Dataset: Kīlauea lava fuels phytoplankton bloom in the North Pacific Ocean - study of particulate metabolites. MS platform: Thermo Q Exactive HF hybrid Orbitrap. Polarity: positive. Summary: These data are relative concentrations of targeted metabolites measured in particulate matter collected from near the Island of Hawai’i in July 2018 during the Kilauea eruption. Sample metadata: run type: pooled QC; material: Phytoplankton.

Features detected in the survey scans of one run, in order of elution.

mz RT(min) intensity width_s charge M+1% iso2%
176.992 1.17 4.6e4 5 - - -
98.985 1.17 4.2e4 10 - - -
203.139 1.18 2.9e5 5 - - -
137.096 1.18 1.4e5 18 - - -
187.094 1.18 8.7e4 2 - - -
200.164 1.18 7.6e4 2 - - -
247.129 1.18 5.4e4 5 - - -
105.034 1.18 4.9e4 77 - - -
278.892 1.18 4.3e4 5 - - -
313.176 1.19 2.2e5 4 - - -
158.154 1.19 4.1e4 6 - - -
119.061 1.20 1.9e5 3 - - -
213.969 1.20 7.4e4 50 - - -
241.030 1.20 4.7e4 10 - - -
104.908 1.20 4.3e4 4 - - -
117.091 1.21 1.3e5 3 - - -
151.938 1.21 9.3e4 121 - - -
156.102 1.21 9.0e4 3 - - -
152.128 1.21 6.7e4 2 - - -
201.147 1.21 5.1e4 5 - - -
107.951 1.21 5.0e4 5 - - -
111.012 1.21 4.5e4 5 - - -
263.926 1.21 4.1e4 5 - - -
180.160 1.22 1.9e5 3 - - -
322.188 1.22 1.2e5 3 - - -
129.055 1.22 4.6e4 9 - - -
382.837 1.22 4.0e4 8 - - -
177.055 1.23 2.3e5 194 - - -
297.192 1.23 1.0e5 4 - - -
166.943 1.23 7.7e4 62 - - -
269.114 1.23 5.1e4 3 - - -
125.961 1.23 4.7e4 99 - - -
151.979 1.23 4.0e4 6 - - -
90.948 1.24 1.3e5 134 - - -
208.859 1.24 3.3e4 3 - - -
170.958 1.25 7.5e4 161 - - -
157.047 1.25 4.1e4 7 - - -
174.977 1.25 4.1e4 8 - - -
159.560 1.25 3.5e4 3 - - -
149.940 1.26 2.9e5 150 - - -
195.959 1.26 1.5e5 68 - - -
313.224 1.26 1.5e5 3 - - -
239.103 1.26 7.6e4 3 - - -
101.097 1.26 4.5e4 8 - - -
159.969 1.27 4.3e5 166 - - -
129.979 1.27 1.5e5 195 - - -
155.107 1.27 1.3e5 72 - - -
127.039 1.27 4.9e4 2 - - -
243.134 1.27 4.7e4 6 - - -
261.145 1.28 4.1e5 6 1 14 -
301.115 1.28 3.5e5 5 - - -
296.606 1.28 9.8e4 3 - - -
135.044 1.28 6.3e4 39 - - -
162.091 1.28 4.4e4 5 - - -
271.202 1.29 5.4e4 2 - - -
133.927 1.29 5.1e4 70 - - -
141.959 1.30 4.5e5 177 - - -
143.107 1.30 2.7e5 5 - - -
195.138 1.30 4.6e4 64 - - -
159.006 1.30 4.4e4 11 - - -
245.096 1.31 4.1e4 5 - - -
253.118 1.32 9.4e4 2 - - -
213.185 1.32 5.5e4 71 - - -
197.154 1.32 4.9e4 8 - - -
126.956 1.32 4.5e4 19 - - -
165.071 1.32 4.0e4 6 - - -
148.977 1.33 5.3e5 170 - - -
201.110 1.33 2.8e5 5 - - -
253.148 1.33 1.4e5 4 - - -
228.663 1.33 6.6e4 5 - - -
125.071 1.33 5.3e4 16 - - -
158.081 1.33 5.0e4 4 - - -
112.076 1.33 4.9e4 94 - - -
194.129 1.34 4.9e5 3 - - -
275.110 1.34 3.4e5 4 - - -
268.104 1.34 2.4e5 3 - - -
178.123 1.34 2.3e5 8 - - -
270.155 1.34 1.2e5 3 - - -
170.027 1.34 1.1e5 211 - - -
253.128 1.34 1.1e5 3 - - -
223.107 1.34 1.1e5 2 - - -
321.152 1.34 9.0e4 5 - - -
316.197 1.34 8.3e4 5 - - -
310.140 1.34 7.8e4 3 - - -
283.128 1.34 7.8e4 6 - - -
298.186 1.34 7.3e4 3 - - -
114.498 1.34 4.8e4 15 - - -
260.151 1.34 4.2e4 18 - - -
226.053 1.35 1.9e5 266 - - -
183.102 1.35 1.8e5 22 - - -
169.564 1.35 4.7e4 11 - - -
167.070 1.35 4.7e4 23 - - -
239.967 1.35 4.1e4 19 - - -
179.064 1.35 3.9e4 2 - - -
101.053 1.36 5.5e4 14 - - -
183.965 1.36 4.0e4 6 - - -
150.085 1.37 2.7e5 4 - - -
232.154 1.37 1.8e5 5 - - -
131.930 1.37 1.6e5 147 - - -
234.068 1.37 1.3e5 4 - - -
161.096 1.37 4.8e4 9 - - -
167.143 1.37 4.4e4 20 - - -
178.086 1.38 3.3e5 3 - - -
127.050 1.38 1.6e5 3 - - -
208.133 1.38 1.2e5 4 - - -
152.042 1.38 4.8e4 46 - - -
249.185 1.38 3.7e4 6 - - -
237.123 1.39 7.3e4 3 - - -
105.070 1.39 7.0e4 10 - - -
196.007 1.39 3.5e4 14 - - -
193.084 1.39 3.4e4 5 - - -
94.546 1.40 2.3e5 18 - - -
103.032 1.40 4.4e4 5 - - -
127.039 1.40 3.7e4 6 - - -
184.961 1.40 3.7e4 3 - - -
245.915 1.41 3.8e4 7 - - -
100.033 1.41 3.4e4 16 - - -
178.072 1.42 1.2e5 5 - - -
311.124 1.42 8.5e4 5 - - -
226.039 1.42 5.8e4 5 - - -
186.185 1.42 5.1e4 15 - - -
126.006 1.42 4.0e4 15 - - -
249.946 1.42 3.3e4 3 - - -
257.889 1.42 3.3e4 8 - - -
117.102 1.43 9.8e4 3 - - -
359.181 1.43 5.7e4 3 - - -
186.027 1.43 4.6e4 26 - - -
217.954 1.43 4.6e4 77 - - -
311.208 1.44 1.0e5 3 - - -
174.957 1.44 8.4e4 112 - - -
153.102 1.44 6.6e4 3 - - -
345.202 1.44 5.2e4 3 - - -
129.055 1.44 4.9e4 6 - - -
185.117 1.44 4.2e4 26 - - -
140.534 1.44 3.4e4 4 - - -
247.167 1.45 3.8e5 9 - - -
124.087 1.45 1.2e5 14 - - -
99.014 1.45 8.4e4 18 - - -
95.546 1.45 4.0e4 18 - - -
161.970 1.45 3.9e4 11 - - -
146.039 1.46 4.4e4 12 - - -
144.102 1.46 4.0e4 6 - - -
123.055 1.46 3.1e4 8 - - -
226.144 1.47 1.7e5 6 - - -
246.037 1.47 1.4e5 3 - - -
176.928 1.47 3.8e4 8 - - -
230.059 1.48 4.4e5 4 - - -
143.028 1.48 8.2e4 2 - - -
155.070 1.48 7.3e4 138 - - -
142.086 1.48 5.7e4 4 - - -
159.962 1.48 4.2e4 16 - - -
284.850 1.48 3.1e4 12 - - -
229.155 1.49 1.4e5 4 - - -
241.118 1.49 7.8e4 2 - - -
403.121 1.49 6.4e4 3 - - -
148.522 1.49 5.9e4 74 - - -
151.979 1.49 4.6e4 41 - - -
97.040 1.49 3.8e4 5 - - -
137.027 1.50 5.9e4 4 - - -
248.170 1.50 5.3e4 6 - - -
276.933 1.50 3.8e4 28 - - -
160.097 1.50 3.6e4 4 - - -
170.081 1.51 9.1e4 4 - - -
171.102 1.51 4.2e4 2 - - -
230.085 1.51 3.3e4 11 - - -
253.118 1.52 1.4e5 4 - - -
248.132 1.52 6.9e4 5 - - -
127.039 1.52 6.7e4 14 - - -
382.837 1.52 3.8e4 45 - - -
169.127 1.53 8.9e4 3 - - -
138.088 1.53 7.3e4 2 - - -
246.021 1.53 3.2e4 5 - - -
110.055 1.53 3.1e4 11 - - -
161.096 1.54 4.7e4 108 - - -
316.053 1.54 4.1e4 9 - - -
286.128 1.55 1.1e5 7 - - -
99.014 1.55 9.0e4 4 - - -
111.522 1.55 5.1e4 16 - - -
111.056 1.55 3.7e4 13 - - -
186.185 1.55 3.7e4 5 - - -
140.534 1.55 3.6e4 5 - - -
196.083 1.56 4.9e5 4 - - -
223.107 1.56 1.5e5 4 - - -
151.061 1.56 6.2e4 2 - - -
215.993 1.56 4.3e4 12 - - -
193.063 1.56 4.3e4 19 - - -
171.099 1.57 3.6e5 4 - - -
94.546 1.57 2.2e5 12 - - -
151.075 1.57 6.3e4 85 - - -
149.117 1.57 5.8e4 2 - - -
280.129 1.58 7.5e4 3 - - -
209.987 1.58 3.4e4 5 - - -
369.050 1.58 3.3e4 6 - - -
157.086 1.59 9.0e4 157 - - -
107.050 1.59 4.5e4 91 - - -
100.040 1.59 3.2e4 5 - - -
113.017 1.60 4.9e4 4 - - -
104.107 1.60 3.8e4 13 - - -
278.891 1.60 3.4e4 11 - - -
127.982 1.60 3.2e4 5 - - -
167.107 1.61 1.2e5 108 - - -
163.042 1.61 1.0e5 4 - - -
328.233 1.63 4.3e5 3 1 15 -
231.170 1.63 2.0e5 5 - - -
179.107 1.64 3.9e4 6 - - -
125.071 1.65 4.0e4 8 - - -
137.133 1.65 3.9e4 6 - - -
360.223 1.66 8.5e4 5 - - -
126.956 1.66 5.2e4 155 - - -
235.671 1.66 4.8e4 4 - - -
161.970 1.66 4.0e4 6 - - -
237.123 1.67 1.5e5 4 - - -
294.145 1.67 1.1e5 4 - - -
314.181 1.68 2.2e5 4 - - -
319.136 1.68 1.4e5 4 - - -
297.154 1.68 7.1e4 2 - - -
265.148 1.68 6.5e4 3 - - -
208.133 1.68 3.7e4 13 - - -
176.928 1.68 3.6e4 24 - - -
169.066 1.68 3.6e4 11 - - -
103.032 1.68 3.6e4 15 - - -
186.956 1.69 4.9e5 204 - - -
267.134 1.69 6.9e4 3 - - -
213.110 1.69 5.9e4 5 - - -
101.053 1.69 4.7e4 24 - - -
167.982 1.69 4.2e4 44 - - -
156.102 1.69 4.1e4 6 - - -
302.196 1.70 1.5e5 4 - - -
111.522 1.70 4.9e4 8 - - -
127.967 1.70 4.1e4 56 - - -
139.963 1.70 3.7e4 4 - - -
140.534 1.70 3.5e4 6 - - -
192.138 1.70 3.5e4 6 - - -
127.982 1.70 3.3e4 4 - - -
128.071 1.71 6.7e4 7 - - -
195.110 1.72 1.5e5 3 - - -
196.116 1.72 1.0e5 3 - - -
136.076 1.72 6.5e4 24 - - -
197.122 1.72 6.2e4 2 - - -
90.508 1.72 3.3e4 5 - - -
94.546 1.73 1.9e5 19 - - -
245.136 1.74 5.8e4 7 - - -
129.055 1.74 4.2e4 30 - - -
113.036 1.74 3.9e4 10 - - -
298.042 1.74 3.5e4 6 - - -
239.033 1.74 3.5e4 5 - - -
123.055 1.75 3.8e4 69 - - -
111.522 1.76 7.2e4 9 - - -
328.161 1.76 4.1e4 2 - - -
167.070 1.76 3.9e4 12 - - -
118.968 1.76 3.6e4 21 - - -
100.040 1.76 3.3e4 12 - - -
246.955 1.76 3.3e4 2 - - -
215.125 1.77 6.1e5 6 1 9 -
114.074 1.77 5.4e5 4 - - -
99.513 1.77 2.3e5 143 - - -
134.064 1.77 1.2e5 5 - - -
281.150 1.77 8.2e4 4 - - -
270.134 1.78 1.4e5 5 - - -
193.144 1.78 8.8e4 6 - - -
238.201 1.78 5.4e4 5 - - -
108.518 1.78 4.8e4 104 - - -
230.085 1.78 3.9e4 167 - - -
157.974 1.78 3.8e4 8 - - -
176.953 1.79 5.3e4 121 - - -
276.913 1.79 3.3e4 11 - - -
146.961 1.80 1.5e5 165 - - -
295.129 1.80 1.4e5 6 - - -
203.998 1.80 3.5e4 14 - - -
114.498 1.80 3.4e4 37 - - -
192.845 1.80 3.6e4 20 - - -
214.902 1.81 4.3e4 8 - - -
228.123 1.81 3.9e4 3 - - -
170.047 1.82 3.9e4 11 - - -
176.972 1.83 5.3e5 181 - - -
284.149 1.83 6.0e4 3 - - -
170.469 1.83 4.1e4 49 - - -
306.852 1.83 3.6e4 8 - - -
115.964 1.84 2.4e5 151 - - -
99.014 1.84 9.8e4 9 - - -
208.575 1.84 4.3e4 6 - - -
111.117 1.85 3.6e4 21 - - -
158.118 1.85 3.1e4 4 - - -
117.960 1.86 9.1e4 154 - - -
95.546 1.86 3.5e4 26 - - -
97.515 1.87 9.0e4 157 - - -
385.111 1.88 5.4e5 4 1 14 -
407.093 1.88 1.7e5 4 - - -
259.100 1.89 1.6e5 4 - - -
197.081 1.89 6.1e4 3 - - -
249.185 1.89 3.4e4 13 - - -
113.017 1.89 3.4e4 5 - - -
105.954 1.90 3.1e4 10 - - -
276.913 1.92 3.5e4 11 - - -
126.006 1.92 3.1e4 13 - - -
165.071 1.92 3.1e4 4 - - -
230.098 1.93 6.1e4 2 - - -
108.058 1.94 1.0e5 240 - - -
144.081 1.94 8.1e4 5 - - -
147.066 1.94 5.0e4 2 - - -
194.010 1.94 4.0e4 11 - - -
97.969 1.94 3.3e4 19 - - -
227.079 1.95 1.2e5 4 - - -
146.060 1.95 1.1e5 4 - - -
227.176 1.95 6.5e4 4 - - -
159.092 1.95 5.8e4 2 - - -
130.065 1.95 5.3e4 7 - - -
132.081 1.95 4.7e4 2 - - -
99.014 1.96 7.2e4 3 - - -
98.014 1.96 5.2e4 99 - - -
159.965 1.97 5.8e4 127 - - -
172.997 1.98 4.2e4 71 - - -
209.987 1.98 4.1e4 24 - - -
115.076 1.99 9.4e4 110 - - -
139.963 1.99 3.3e4 104 - - -
123.049 2.00 6.3e4 8 - - -
246.170 2.00 5.3e4 6 - - -
111.522 2.00 4.8e4 3 - - -
160.987 2.00 3.6e4 7 - - -
111.044 2.03 6.5e4 9 - - -
148.112 2.04 7.9e4 42 - - -
184.540 2.04 7.5e4 16 - - -
198.185 2.04 3.6e4 6 - - -
110.055 2.04 3.3e4 7 - - -
231.116 2.05 6.4e5 117 - - -
259.148 2.05 4.3e5 116 - - -
255.011 2.05 1.0e5 22 - - -
99.014 2.05 9.1e4 5 - - -
354.033 2.05 8.5e4 28 - - -
316.053 2.05 6.8e4 26 - - -
298.042 2.05 5.3e4 23 - - -
317.091 2.05 4.2e4 3 - - -
196.550 2.05 3.8e4 22 - - -
264.047 2.05 3.8e4 17 - - -
187.127 2.05 3.8e4 9 - - -
341.102 2.05 3.6e4 8 - - -
246.007 2.05 3.5e4 5 - - -
169.066 2.06 4.7e4 13 - - -
239.033 2.06 4.6e4 20 - - -
233.112 2.06 4.4e4 18 - - -
176.554 2.07 4.3e5 33 - - -
169.998 2.07 7.0e4 283 - - -
167.034 2.07 6.7e4 5 - - -
213.283 2.07 6.5e4 7 - - -
214.901 2.07 5.9e4 5 - - -
167.070 2.07 5.1e4 23 - - -
197.154 2.07 4.5e4 51 - - -
319.054 2.07 4.0e4 24 - - -
274.122 2.07 3.9e4 30 - - -
121.029 2.07 3.2e4 6 - - -
137.133 2.07 3.1e4 6 - - -
96.053 2.08 2.2e5 159 - - -
169.086 2.08 7.7e4 99 - - -
169.564 2.08 4.5e4 6 - - -
185.116 2.08 4.0e4 26 - - -
361.679 2.08 3.8e4 3 - - -
156.966 2.09 1.1e5 183 - - -
213.924 2.09 1.1e5 6 - - -
327.202 2.10 6.1e5 4 1 14 -
349.184 2.10 5.4e5 4 1 17 -
130.967 2.10 3.1e5 179 - - -
372.259 2.10 2.7e5 4 1 18 -
216.094 2.10 2.2e5 90 - - -
142.004 2.10 1.0e5 58 - - -
365.158 2.10 4.0e4 3 - - -
249.185 2.10 3.8e4 109 - - -
227.201 2.10 3.5e4 37 - - -
228.069 2.11 4.9e5 303 - - -
275.889 2.11 9.6e4 150 - - -
228.105 2.11 9.2e4 34 - - -
165.046 2.11 3.4e4 20 - - -
329.040 2.11 3.4e4 28 - - -
111.021 2.12 5.4e5 85 - - -
111.522 2.12 6.0e4 9 - - -
185.118 2.12 4.1e4 7 - - -
298.097 2.12 2.9e5 3 - - -
314.092 2.12 1.5e5 3 1 27 -
253.191 2.12 1.4e5 3 - - -
100.510 2.12 1.1e5 114 - - -
240.055 2.12 4.8e4 2 - - -
101.528 2.12 3.7e4 12 - - -
129.055 2.12 3.6e4 21 - - -
111.969 2.13 1.9e5 196 - - -
114.967 2.13 6.9e4 160 - - -
105.954 2.13 3.4e4 14 - - -
232.120 2.14 8.6e4 27 - - -
404.249 2.14 5.8e4 6 - - -
111.092 2.14 3.5e4 4 - - -
100.040 2.14 3.2e4 18 - - -
141.054 2.15 5.0e4 8 - - -
245.186 2.15 4.3e4 3 - - -
184.961 2.15 4.0e4 44 - - -
128.951 2.16 6.1e5 271 - - -
172.977 2.16 8.0e4 159 - - -
252.046 2.16 5.7e4 38 - - -
238.067 2.16 4.1e4 44 - - -
135.970 2.16 4.0e4 28 - - -
358.208 2.17 2.2e5 4 - - -
111.522 2.17 5.7e4 4 - - -
214.902 2.17 5.6e4 13 - - -
